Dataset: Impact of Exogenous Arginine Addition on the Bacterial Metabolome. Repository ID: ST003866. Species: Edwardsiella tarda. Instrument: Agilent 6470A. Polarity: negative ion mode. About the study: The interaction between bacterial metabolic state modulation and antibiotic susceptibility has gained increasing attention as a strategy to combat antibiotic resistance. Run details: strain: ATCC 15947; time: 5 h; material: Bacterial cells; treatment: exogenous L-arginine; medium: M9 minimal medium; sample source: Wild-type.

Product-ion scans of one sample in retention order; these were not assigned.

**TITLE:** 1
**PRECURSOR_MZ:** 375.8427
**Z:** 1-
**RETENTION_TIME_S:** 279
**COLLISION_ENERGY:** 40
m/z | intensità
---: | ---:
109.0330 | 5312
137.8778 | 5103
150.0404 | 7197
163.0587 | 5024
181.8965 | 10000
183.9129 | 9536
201.2382 | 6450
210.7668 | 5728
239.9025 | 7974
END

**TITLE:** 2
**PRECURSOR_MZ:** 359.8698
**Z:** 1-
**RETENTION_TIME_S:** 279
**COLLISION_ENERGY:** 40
m/z | intensità
---: | ---:
135.0199 | 1964
156.0321 | 1975
176.1250 | 2362
219.9227 | 10000
219.9490 | 4019
338.7608 | 2448
340.3776 | 2256
346.0263 | 1976
END

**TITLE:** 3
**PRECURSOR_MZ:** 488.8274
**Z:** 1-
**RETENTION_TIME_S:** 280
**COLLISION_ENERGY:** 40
m/z | intensità
---: | ---:
143.0983 | 4077
218.2511 | 10000
224.7684 | 4739
224.7910 | 7905
241.7627 | 4121
334.2882 | 5396
352.8508 | 5361
378.0688 | 4233
END

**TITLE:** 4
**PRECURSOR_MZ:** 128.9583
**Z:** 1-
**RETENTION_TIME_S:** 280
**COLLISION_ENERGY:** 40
m/z | intensità
---: | ---:
61.9871 | 10000
68.9971 | 3352
85.0282 | 5801
99.9243 | 6094
113.9943 | 4077
115.9191 | 3120
END

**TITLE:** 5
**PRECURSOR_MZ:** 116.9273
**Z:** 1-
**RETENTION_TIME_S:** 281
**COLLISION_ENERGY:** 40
m/z | intensità
---: | ---:
73.0283 | 56
99.9246 | 1743
100.9248 | 156
116.9276 | 10000
END

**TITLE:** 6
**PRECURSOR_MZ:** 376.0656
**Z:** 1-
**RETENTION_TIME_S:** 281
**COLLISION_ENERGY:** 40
m/z | intensità
---: | ---:
78.0008 | 577
78.9574 | 1250
99.9243 | 1052
133.0145 | 4221
150.0411 | 10000
181.8968 | 1270
183.9123 | 1963
221.7782 | 2629
225.0149 | 923
239.9028 | 1439
348.3325 | 634
376.0662 | 4343
END

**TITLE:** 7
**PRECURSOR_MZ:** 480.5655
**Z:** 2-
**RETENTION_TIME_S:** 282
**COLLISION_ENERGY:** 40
m/z | intensità
---: | ---:
78.9578 | 10000
114.0584 | 3086
115.8384 | 3123
134.0458 | 9546
223.0499 | 5562
223.0713 | 7607
258.3121 | 3069
407.9086 | 3049
423.7182 | 3291
506.1523 | 3381
END

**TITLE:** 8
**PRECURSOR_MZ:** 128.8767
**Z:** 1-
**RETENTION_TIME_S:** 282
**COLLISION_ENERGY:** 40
m/z | intensità
---: | ---:
58.9928 | 5098
61.9872 | 10000
68.9971 | 6851
85.0286 | 5552
99.9247 | 6470
113.9247 | 3853
113.9949 | 4548
128.8773 | 8350
END

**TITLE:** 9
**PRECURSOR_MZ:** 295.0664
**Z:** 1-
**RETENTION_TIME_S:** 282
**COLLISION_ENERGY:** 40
m/z | intensità
---: | ---:
52.9718 | 1555
108.0026 | 1592
119.9535 | 1553
130.9825 | 2571
158.9773 | 3384
164.9261 | 2708
220.0005 | 10000
282.8305 | 3069
END

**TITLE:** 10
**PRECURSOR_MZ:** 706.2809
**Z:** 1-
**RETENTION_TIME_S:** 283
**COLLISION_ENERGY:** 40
m/z | intensità
---: | ---:
115.0092 | 1489
122.9054 | 1523
128.0342 | 10000
138.9021 | 1370
144.0442 | 1395
146.0452 | 2854
220.0540 | 4385
220.0813 | 5737
243.7518 | 1774
343.3352 | 2222
609.2526 | 8276
END

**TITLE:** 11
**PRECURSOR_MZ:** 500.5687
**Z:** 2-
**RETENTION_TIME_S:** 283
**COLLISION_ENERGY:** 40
m/z | intensità
---: | ---:
78.9577 | 1823
96.7230 | 1029
110.0225 | 1155
134.0463 | 2673
138.0372 | 1092
218.4634 | 1925
218.4890 | 10000
303.4633 | 1161
406.1196 | 1166
808.2574 | 1404
997.2144 | 1270
END

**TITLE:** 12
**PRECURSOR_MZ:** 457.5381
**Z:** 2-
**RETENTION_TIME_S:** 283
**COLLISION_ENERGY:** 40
m/z | intensità
---: | ---:
67.0051 | 4434
72.8612 | 3928
103.7906 | 4167
111.0184 | 10000
135.5238 | 3687
191.7407 | 4558
218.4381 | 5327
218.4905 | 6133
224.7730 | 4944
224.7942 | 6533
307.9680 | 4370
574.7809 | 4663
END

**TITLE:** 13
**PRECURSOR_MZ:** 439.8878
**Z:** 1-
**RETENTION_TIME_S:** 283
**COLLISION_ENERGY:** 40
m/z | intensità
---: | ---:
51.2778 | 7715
57.5237 | 7812
59.7499 | 7681
79.3811 | 7471
132.6242 | 8472
218.6074 | 10000
END

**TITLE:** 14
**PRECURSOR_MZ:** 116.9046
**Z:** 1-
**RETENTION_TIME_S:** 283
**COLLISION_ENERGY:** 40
m/z | intensità
---: | ---:
73.0284 | 316
99.9246 | 10000
100.9247 | 900
END

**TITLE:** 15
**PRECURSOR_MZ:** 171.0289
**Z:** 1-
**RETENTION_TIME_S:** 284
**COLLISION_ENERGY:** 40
m/z | intensità
---: | ---:
78.9580 | 420
92.9946 | 663
98.9558 | 527
99.9247 | 616
100.0393 | 1219
102.9555 | 2076
104.9948 | 911
109.0650 | 471
111.0079 | 479
114.9510 | 558
120.9888 | 569
126.8799 | 10000
127.0756 | 609
130.9943 | 590
134.8642 | 1646
136.8617 | 1459
140.8986 | 716
141.8672 | 358
142.9454 | 814
142.9910 | 767
150.9996 | 420
END

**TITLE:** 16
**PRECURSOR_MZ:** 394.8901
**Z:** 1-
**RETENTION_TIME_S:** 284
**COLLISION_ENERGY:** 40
m/z | intensità
---: | ---:
52.9023 | 5205
146.9378 | 9180
190.9285 | 6768
206.0318 | 5024
225.2495 | 4873
227.2021 | 10000
END

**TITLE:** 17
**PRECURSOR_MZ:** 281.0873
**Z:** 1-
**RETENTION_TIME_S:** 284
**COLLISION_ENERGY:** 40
m/z | intensità
---: | ---:
103.9187 | 8354
115.1254 | 4150
117.1138 | 5322
133.0137 | 4832
139.8152 | 4441
164.9302 | 10000
224.7736 | 6079
224.7948 | 8511
235.8586 | 6875
END

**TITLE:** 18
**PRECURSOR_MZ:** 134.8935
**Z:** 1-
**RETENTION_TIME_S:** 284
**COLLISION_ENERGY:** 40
m/z | intensità
---: | ---:
69.9942 | 68
99.9245 | 507
117.9174 | 67
134.8935 | 10000
END

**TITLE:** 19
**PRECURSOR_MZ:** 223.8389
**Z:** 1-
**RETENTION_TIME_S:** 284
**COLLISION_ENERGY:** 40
m/z | intensità
---: | ---:
84.0050 | 1049
110.2722 | 1014
121.9053 | 1377
223.8386 | 10000
END

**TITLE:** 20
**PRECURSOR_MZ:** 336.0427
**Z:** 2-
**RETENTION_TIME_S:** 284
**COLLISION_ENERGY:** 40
m/z | intensità
---: | ---:
56.1941 | 1285
65.4662 | 1650
88.9316 | 1185
116.4189 | 1409
134.0455 | 1858
219.6985 | 2759
219.7247 | 6748
243.8801 | 7192
261.8905 | 10000
289.8844 | 4001
307.8949 | 2284
459.1797 | 1515
668.5463 | 1554
END

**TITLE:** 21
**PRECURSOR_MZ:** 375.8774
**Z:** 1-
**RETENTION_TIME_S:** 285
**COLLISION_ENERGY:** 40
m/z | intensità
---: | ---:
78.9580 | 1163
103.9192 | 795
110.9842 | 793
133.0141 | 3337
150.0410 | 10000
183.9124 | 1938
225.0164 | 724
237.2570 | 665
239.9027 | 1227
261.0614 | 640
END

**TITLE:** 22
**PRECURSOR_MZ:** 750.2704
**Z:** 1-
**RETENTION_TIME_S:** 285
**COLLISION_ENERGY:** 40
m/z | intensità
---: | ---:
67.0495 | 858
102.0547 | 1283
128.0340 | 10000
146.0444 | 1733
219.2598 | 6704
618.3630 | 937
672.2553 | 1117
732.2662 | 1445
750.2767 | 2705
END

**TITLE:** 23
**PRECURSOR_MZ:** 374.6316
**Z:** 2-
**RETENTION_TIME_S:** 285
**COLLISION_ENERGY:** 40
m/z | intensità
---: | ---:
58.7549 | 961
62.1829 | 956
71.4774 | 1130
88.4518 | 1070
97.9965 | 1123
128.0343 | 4946
150.0399 | 1024
176.1638 | 1052
206.8206 | 1027
217.5322 | 4500
217.5587 | 10000
303.4534 | 1582
365.6244 | 5469
END

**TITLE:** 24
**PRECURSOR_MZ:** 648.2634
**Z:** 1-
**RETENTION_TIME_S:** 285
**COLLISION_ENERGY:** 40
m/z | intensità
---: | ---:
128.0343 | 10000
146.0462 | 2207
411.7737 | 1561
594.4500 | 1807
648.2567 | 3738
END

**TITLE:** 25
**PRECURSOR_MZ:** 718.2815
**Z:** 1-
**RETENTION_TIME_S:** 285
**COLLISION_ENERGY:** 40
m/z | intensità
---: | ---:
128.0341 | 6616
221.8792 | 10000
292.1821 | 2556
354.0462 | 3010
621.2538 | 7544
END

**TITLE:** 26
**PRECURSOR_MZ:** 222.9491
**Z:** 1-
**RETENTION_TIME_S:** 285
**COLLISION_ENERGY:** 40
m/z | intensità
---: | ---:
65.0219 | 4649
92.9945 | 10000
103.9188 | 7247
104.0743 | 5115
136.9511 | 4237
138.9287 | 4627
158.9856 | 4050
END

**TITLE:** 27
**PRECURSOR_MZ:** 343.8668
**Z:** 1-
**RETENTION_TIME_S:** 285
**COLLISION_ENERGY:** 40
m/z | intensità
---: | ---:
72.8823 | 3025
111.1096 | 2930
139.8946 | 2959
150.0415 | 10000
184.1435 | 2888
224.7870 | 6372
END

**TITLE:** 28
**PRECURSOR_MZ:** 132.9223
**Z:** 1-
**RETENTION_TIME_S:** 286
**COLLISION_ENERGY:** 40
m/z | intensità
---: | ---:
57.0114 | 163
75.0076 | 320
100.9323 | 502
107.0351 | 592
107.9605 | 170
115.9194 | 10000
116.9193 | 939
132.9223 | 980
END

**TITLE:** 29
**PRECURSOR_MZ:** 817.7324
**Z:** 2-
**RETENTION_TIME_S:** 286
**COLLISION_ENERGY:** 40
m/z | intensità
---: | ---:
115.0847 | 867
121.7606 | 815
140.0107 | 5044
182.0218 | 1671
220.4206 | 4045
242.0450 | 905
252.6824 | 776
284.3744 | 831
414.6163 | 815
437.2034 | 795
477.6268 | 915
636.6924 | 1823
657.6944 | 2966
658.1982 | 1289
668.1873 | 1554
708.7120 | 857
758.7200 | 1133
767.7207 | 10000
768.2286 | 3425
817.7333 | 9780
842.6162 | 894
1316.3639 | 842
END

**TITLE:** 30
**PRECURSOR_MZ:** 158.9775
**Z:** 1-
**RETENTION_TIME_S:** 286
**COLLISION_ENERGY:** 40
m/z | intensità
---: | ---:
68.9944 | 267
70.9976 | 693
86.9925 | 1483
87.0348 | 157
92.9943 | 278
95.0488 | 203
97.0647 | 585
102.9875 | 3718
103.9879 | 172
113.0962 | 176
114.9871 | 746
115.0749 | 156
115.9879 | 149
127.8692 | 300
130.8969 | 194
130.9825 | 10000
131.0122 | 159
131.9830 | 413
141.8675 | 194
158.9763 | 696
END

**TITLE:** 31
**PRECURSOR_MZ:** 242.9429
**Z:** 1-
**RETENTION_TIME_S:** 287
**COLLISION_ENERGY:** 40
m/z | intensità
---: | ---:
53.0360 | 253
87.0074 | 406
116.9273 | 478
118.9650 | 1857
146.9600 | 7568
174.9551 | 10000
END

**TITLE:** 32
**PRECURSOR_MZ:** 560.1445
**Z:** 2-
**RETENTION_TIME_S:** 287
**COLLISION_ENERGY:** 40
m/z | intensità
---: | ---:
78.9578 | 7300
88.0388 | 480
96.9686 | 1294
111.0187 | 1079
128.0337 | 626
129.0656 | 413
158.9243 | 3708
176.9345 | 639
220.5671 | 1137
238.1198 | 286
272.1255 | 327
272.9575 | 1080
282.1090 | 319
305.0200 | 313
323.0278 | 460
371.1546 | 470
384.9824 | 477
402.9949 | 1534
532.2246 | 418
551.1395 | 465
560.1447 | 10000
717.2939 | 821
END

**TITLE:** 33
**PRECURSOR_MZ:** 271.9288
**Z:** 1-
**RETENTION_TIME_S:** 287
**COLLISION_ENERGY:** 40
m/z | intensità
---: | ---:
76.9923 | 3757
122.0291 | 4246
181.8964 | 9004
183.9129 | 10000
225.9146 | 5591
232.0824 | 4302
END

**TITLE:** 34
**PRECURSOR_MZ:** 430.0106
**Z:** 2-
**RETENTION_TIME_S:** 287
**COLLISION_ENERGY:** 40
m/z | intensità
---: | ---:
73.2079 | 2739
78.9579 | 10000
117.5956 | 2612
118.5517 | 3169
188.9348 | 2522
221.7316 | 8560
247.0412 | 2488
337.9731 | 3000
389.2311 | 3816
410.9168 | 2776
569.2002 | 2766
END

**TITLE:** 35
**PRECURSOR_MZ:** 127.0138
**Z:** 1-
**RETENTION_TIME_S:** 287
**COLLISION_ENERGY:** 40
m/z | intensità
---: | ---:
52.0402 | 324
54.0689 | 322
73.8947 | 320
79.9462 | 345
85.0282 | 450
86.0234 | 759
100.0391 | 528
127.0134 | 10000
END

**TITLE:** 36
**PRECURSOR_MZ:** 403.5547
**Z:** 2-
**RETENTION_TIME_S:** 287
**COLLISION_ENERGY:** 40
m/z | intensità
---: | ---:
63.4238 | 1715
70.4739 | 1589
78.9579 | 9150
93.8931 | 1648
96.3261 | 1271
179.0787 | 1511
200.2462 | 1718
221.0693 | 5405
267.2315 | 10000
403.5580 | 1982
440.0650 | 1853
531.1752 | 1704
END

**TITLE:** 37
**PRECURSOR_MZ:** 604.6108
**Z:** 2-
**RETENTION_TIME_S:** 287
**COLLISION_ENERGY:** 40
m/z | intensità
---: | ---:
96.9684 | 1237
109.0889 | 861
111.0184 | 2137
134.0461 | 5498
198.4468 | 831
211.0008 | 980
217.5441 | 10000
294.7354 | 901
303.4644 | 1107
604.6108 | 5298
948.2163 | 1032
END

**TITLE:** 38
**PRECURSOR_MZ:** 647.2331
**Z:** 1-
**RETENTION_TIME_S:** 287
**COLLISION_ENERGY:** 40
m/z | intensità
---: | ---:
102.0546 | 1644
128.0340 | 10000
146.0451 | 2537
205.0288 | 1506
275.0897 | 1680
494.4399 | 1622
647.2338 | 4265
END

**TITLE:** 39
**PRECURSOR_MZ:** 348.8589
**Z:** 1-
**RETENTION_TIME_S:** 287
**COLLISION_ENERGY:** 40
m/z | intensità
---: | ---:
99.9243 | 10000
150.0554 | 5200
153.1923 | 5723
260.8214 | 6436
END

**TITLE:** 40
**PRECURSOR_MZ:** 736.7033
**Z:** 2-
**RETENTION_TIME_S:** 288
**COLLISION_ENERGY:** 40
m/z | intensità
---: | ---:
113.0228 | 1427
140.0105 | 6953
161.0440 | 1315
182.0210 | 3149
217.8117 | 7314
217.8370 | 1586
221.0654 | 1642
242.0428 | 2769
303.4436 | 1169
383.1219 | 1519
506.1275 | 1865
546.6555 | 1207
555.6619 | 2462
576.6643 | 8066
577.1687 | 2786
668.1801 | 3540
677.6920 | 1194
686.6960 | 10000
687.1910 | 3616
736.7039 | 7393
830.2403 | 1257
869.2766 | 1310
END

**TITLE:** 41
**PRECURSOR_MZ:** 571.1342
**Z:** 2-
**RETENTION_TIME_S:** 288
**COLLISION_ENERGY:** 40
m/z | intensità
---: | ---:
85.8939 | 462
91.5410 | 520
91.5972 | 429
96.9681 | 768
111.0185 | 1716
124.1255 | 443
134.0459 | 4258
143.7827 | 455
150.0408 | 1350
157.1660 | 454
158.9239 | 1069
211.0004 | 559
236.4562 | 524
303.4381 | 734
303.4726 | 525
397.7525 | 560
402.9951 | 1277
571.1342 | 10000
592.5510 | 535
739.2760 | 517
970.3652 | 562
1050.9960 | 555
END

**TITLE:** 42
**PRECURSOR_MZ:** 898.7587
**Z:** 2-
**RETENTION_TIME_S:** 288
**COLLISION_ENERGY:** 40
m/z | intensità
---: | ---:
140.0107 | 4832
161.0451 | 695
182.0215 | 1853
221.0666 | 1400
242.0432 | 1965
303.4556 | 1289
383.1208 | 1385
506.1264 | 979
668.1793 | 1123
695.1630 | 951
708.7181 | 822
717.7164 | 848
738.7146 | 4197
739.2235 | 1393
830.2407 | 1202
839.7434 | 1271
848.7504 | 9580
849.2481 | 4282
849.7595 | 787
889.7545 | 1057
898.7557 | 10000
1563.7958 | 801
END

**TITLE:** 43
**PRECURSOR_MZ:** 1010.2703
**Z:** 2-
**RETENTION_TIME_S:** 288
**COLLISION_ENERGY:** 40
m/z | intensità
---: | ---:
140.0106 | 6411
161.0440 | 296
182.0212 | 1709
221.0651 | 553
242.0433 | 1912
242.0668 | 313
268.0591 | 359
303.4372 | 340
383.1170 | 414
910.2455 | 347
951.2612 | 398
960.2629 | 2551
960.7516 | 1136
992.2643 | 1064
1001.2657 | 3735
1001.7603 | 1943
1002.2487 | 508
1010.2689 | 10000
1418.4058 | 458
1478.4358 | 694
1479.4287 | 327
1614.0702 | 354
END

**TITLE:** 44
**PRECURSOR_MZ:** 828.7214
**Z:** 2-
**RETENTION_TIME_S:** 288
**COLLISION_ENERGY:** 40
m/z | intensità
---: | ---:
140.0103 | 2456
182.0217 | 1497
185.4506 | 970
221.5733 | 4028
230.1672 | 948
242.0441 | 1609
718.6935 | 10000
719.1955 | 3293
768.6927 | 5000
828.7278 | 4329
853.3008 | 1133
870.1713 | 1212
END

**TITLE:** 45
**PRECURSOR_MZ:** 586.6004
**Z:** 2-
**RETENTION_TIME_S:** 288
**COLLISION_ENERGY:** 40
m/z | intensità
---: | ---:
82.0789 | 3748
85.5652 | 4342
92.2760 | 3697
111.0184 | 6431
111.8764 | 4031
150.0409 | 10000
158.9234 | 6454
160.4817 | 4031
201.7137 | 3899
203.5553 | 3964
217.7565 | 8056
221.3938 | 4137
224.7839 | 8045
227.7970 | 4006
230.8534 | 5185
343.2640 | 4255
402.9922 | 6202
413.9065 | 8975
535.9614 | 4272
564.6060 | 7613
586.6020 | 8303
714.7662 | 4501
END

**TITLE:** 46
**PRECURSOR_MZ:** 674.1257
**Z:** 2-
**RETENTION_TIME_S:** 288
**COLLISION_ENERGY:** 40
m/z | intensità
---: | ---:
96.9683 | 2664
107.0350 | 934
111.0188 | 4507
134.0461 | 10000
139.3492 | 585
158.9246 | 1017
164.5938 | 643
211.0015 | 2708
218.6170 | 1483
218.6432 | 4412
305.0174 | 1158
593.8581 | 646
616.1038 | 1580
616.5966 | 6401
674.1285 | 6997
821.2187 | 658
END

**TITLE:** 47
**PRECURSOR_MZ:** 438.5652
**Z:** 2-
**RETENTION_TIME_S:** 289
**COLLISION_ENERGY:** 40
m/z | intensità
---: | ---:
78.9578 | 3535
82.6513 | 636
96.9684 | 1788
107.3870 | 513
108.8414 | 556
110.0344 | 917
111.0188 | 10000
126.0613 | 591
134.0462 | 5215
191.2506 | 564
211.0012 | 945
221.5181 | 2837
323.0263 | 701
330.6176 | 677
419.4998 | 712
485.7350 | 651
579.1433 | 683
705.8245 | 690
861.5088 | 767
END

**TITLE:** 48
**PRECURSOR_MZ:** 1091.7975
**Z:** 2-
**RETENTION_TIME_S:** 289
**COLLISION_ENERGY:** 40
m/z | intensità
---: | ---:
182.0210 | 1831
220.2445 | 398
220.2713 | 844
221.0652 | 517
242.0427 | 1944
268.0595 | 666
872.2264 | 300
881.2487 | 551
882.2598 | 373
1031.2960 | 287
1032.2845 | 827
1041.2828 | 2600
1041.7928 | 1761
1042.2965 | 470
1073.2914 | 664
1073.7805 | 480
1082.2915 | 4222
1082.7908 | 3787
1083.2736 | 1411
1091.7937 | 10000
1640.4958 | 512
1922.5175 | 322
END

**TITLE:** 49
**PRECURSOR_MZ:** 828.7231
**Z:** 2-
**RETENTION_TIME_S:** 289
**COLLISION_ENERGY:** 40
m/z | intensità
---: | ---:
122.3849 | 838
140.0105 | 2491
146.1164 | 918
156.7562 | 785
167.4348 | 747
182.0206 | 2012
217.7351 | 6274
217.7622 | 4304
242.0429 | 1609
244.1153 | 807
268.0591 | 1056
303.4590 | 1356
334.4884 | 874
338.8436 | 879
450.6424 | 1017
668.6972 | 1147
718.6891 | 10000
719.1953 | 2324
768.6986 | 4365
819.7287 | 1182
828.7288 | 6108
END

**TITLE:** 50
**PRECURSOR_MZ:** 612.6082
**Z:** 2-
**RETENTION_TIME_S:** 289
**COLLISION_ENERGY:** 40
m/z | intensità
---: | ---:
96.9684 | 1683
99.0624 | 1031
99.1389 | 1089
111.0185 | 2180
113.0082 | 1209
113.4027 | 1180
134.0460 | 10000
135.3370 | 1151
160.1372 | 1011
167.3006 | 1249
211.0002 | 1593
303.4449 | 1489
612.6129 | 4277
END

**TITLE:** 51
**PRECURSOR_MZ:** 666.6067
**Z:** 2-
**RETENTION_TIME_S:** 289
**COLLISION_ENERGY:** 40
m/z | intensità
---: | ---:
94.7415 | 884
96.9681 | 2861
110.0338 | 1102
111.0184 | 2419
131.3559 | 918
134.0459 | 10000
140.0110 | 1052
153.0298 | 1559
158.9241 | 1317
189.4956 | 1053
207.0409 | 886
211.0009 | 2224
217.0472 | 2113
217.0837 | 4011
261.0744 | 3096
303.4474 | 2222
505.9174 | 903
556.6390 | 1727
575.8180 | 988
666.6119 | 4348
696.1786 | 1012
1278.4413 | 1092
END

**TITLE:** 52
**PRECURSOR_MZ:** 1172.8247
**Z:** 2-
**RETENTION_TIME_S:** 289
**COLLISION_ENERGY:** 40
m/z | intensità
---: | ---:
182.0211 | 1521
217.8066 | 2209
217.8331 | 497
221.0666 | 403
242.0427 | 1995
268.0583 | 699
383.1179 | 377
932.2733 | 431
962.2791 | 579
962.7789 | 415
1103.7852 | 372
1113.3196 | 409
1122.3228 | 2276
1122.8099 | 1217
1123.3256 | 571
1154.3154 | 821
1154.8064 | 1000
1163.3192 | 5374
1163.8066 | 3084
1164.3013 | 1566
1172.8165 | 10000
2301.9993 | 359
END

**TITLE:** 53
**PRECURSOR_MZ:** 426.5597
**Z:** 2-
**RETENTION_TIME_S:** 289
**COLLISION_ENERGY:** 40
m/z | intensità
---: | ---:
74.3703 | 1011
76.5860 | 1054
78.9577 | 3167
79.5278 | 950
96.9686 | 1187
104.7438 | 1060
110.0342 | 1349
111.0187 | 10000
210.9991 | 994
293.9973 | 1368
303.4471 | 2250
426.5613 | 1580
694.7576 | 2465
696.7274 | 1248
END

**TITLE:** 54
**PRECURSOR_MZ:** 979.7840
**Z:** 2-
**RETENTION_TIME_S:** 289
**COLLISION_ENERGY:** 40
m/z | intensità
---: | ---:
140.0104 | 5078
161.0449 | 984
179.0547 | 924
182.0217 | 2335
218.9454 | 4878
221.0651 | 1142
242.0429 | 1841
383.1183 | 1462
506.1278 | 1368
595.2363 | 844
707.2303 | 1039
789.7414 | 917
819.7488 | 5376
820.2513 | 1783
921.2797 | 1609
929.7718 | 10000
930.2728 | 5205
930.7881 | 1295
970.7854 | 1365
979.7823 | 8638
1370.9059 | 844
1633.0984 | 869
END

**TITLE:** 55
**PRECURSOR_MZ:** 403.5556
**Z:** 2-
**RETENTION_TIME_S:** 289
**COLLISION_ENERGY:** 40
m/z | intensità
---: | ---:
62.7287 | 1348
78.9577 | 8521
79.5560 | 1207
88.6978 | 1179
92.8242 | 1201
96.9686 | 1119
98.7197 | 1278
134.0460 | 2262
152.9945 | 1968
221.5141 | 4363
267.2323 | 10000
270.7287 | 1254
371.4874 | 1262
426.1620 | 1418
607.6619 | 1301
END

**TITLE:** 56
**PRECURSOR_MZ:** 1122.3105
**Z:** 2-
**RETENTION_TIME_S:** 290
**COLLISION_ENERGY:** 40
m/z | intensità
---: | ---:
158.9243 | 1638
182.0210 | 2832
218.4541 | 5068
242.0435 | 1714
268.0600 | 2007
383.1191 | 1671
402.9965 | 1654
961.7761 | 3003
962.2786 | 2103
1011.7751 | 2651
1012.2902 | 2959
1061.7894 | 1523
1062.7930 | 1971
1071.7980 | 6396
1072.3073 | 4651
1072.8000 | 1895
1103.7719 | 3208
1104.2772 | 1802
1104.7880 | 1541
1112.7841 | 1700
1113.2822 | 2556
1122.2982 | 10000
END

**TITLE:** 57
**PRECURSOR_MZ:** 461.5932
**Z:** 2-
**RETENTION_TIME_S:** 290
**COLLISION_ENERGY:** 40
m/z | intensità
---: | ---:
67.0165 | 166
69.5029 | 175
75.7136 | 177
78.0822 | 178
78.9577 | 1980
92.9857 | 195
96.9683 | 436
107.0347 | 544
134.0460 | 10000
135.0495 | 249
141.1594 | 167
156.0859 | 183
208.2816 | 171
211.0009 | 724
218.5236 | 412
218.5501 | 1379
317.3275 | 223
328.0446 | 412
346.0572 | 321
461.5932 | 1526
595.1401 | 326
789.1459 | 250
END

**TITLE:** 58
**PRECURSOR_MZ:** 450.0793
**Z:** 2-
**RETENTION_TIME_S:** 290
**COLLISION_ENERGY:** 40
m/z | intensità
---: | ---:
78.9578 | 3091
82.6754 | 276
96.9683 | 969
98.3978 | 280
111.0188 | 5405
134.0460 | 10000
148.1693 | 275
211.0011 | 878
253.2176 | 950
303.4638 | 428
316.5316 | 294
346.0569 | 405
364.0004 | 278
400.0630 | 300
409.9140 | 313
442.0790 | 419
450.0805 | 1995
534.6176 | 290
694.8473 | 487
707.0096 | 292
766.1058 | 438
789.1424 | 561
END

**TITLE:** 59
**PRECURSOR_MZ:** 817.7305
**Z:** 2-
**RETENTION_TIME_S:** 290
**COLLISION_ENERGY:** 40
m/z | intensità
---: | ---:
113.0232 | 1290
140.0106 | 5073
161.0441 | 908
182.0217 | 2437
218.2918 | 2529
221.0651 | 994
242.0428 | 2306
383.1177 | 1061
506.1270 | 1098
627.6824 | 842
636.6823 | 908
657.6923 | 4968
658.1935 | 1448
668.1779 | 1768
708.7084 | 815
758.7092 | 1255
767.7228 | 10000
768.2230 | 3823
808.7251 | 1049
817.7302 | 9292
830.2333 | 959
992.2892 | 984
END

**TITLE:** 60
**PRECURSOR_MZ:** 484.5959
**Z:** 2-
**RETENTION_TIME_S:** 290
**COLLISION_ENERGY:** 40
m/z | intensità
---: | ---:
78.9578 | 4668
84.2437 | 576
91.0502 | 546
96.9686 | 1210
133.0142 | 712
134.0459 | 10000
148.1593 | 522
150.0408 | 2761
164.0569 | 3628
211.0007 | 1833
217.7287 | 7510
336.0452 | 916
344.0410 | 862
345.9433 | 617
484.5962 | 4910
498.6098 | 652
615.3519 | 618
746.8724 | 641
868.5165 | 550
END
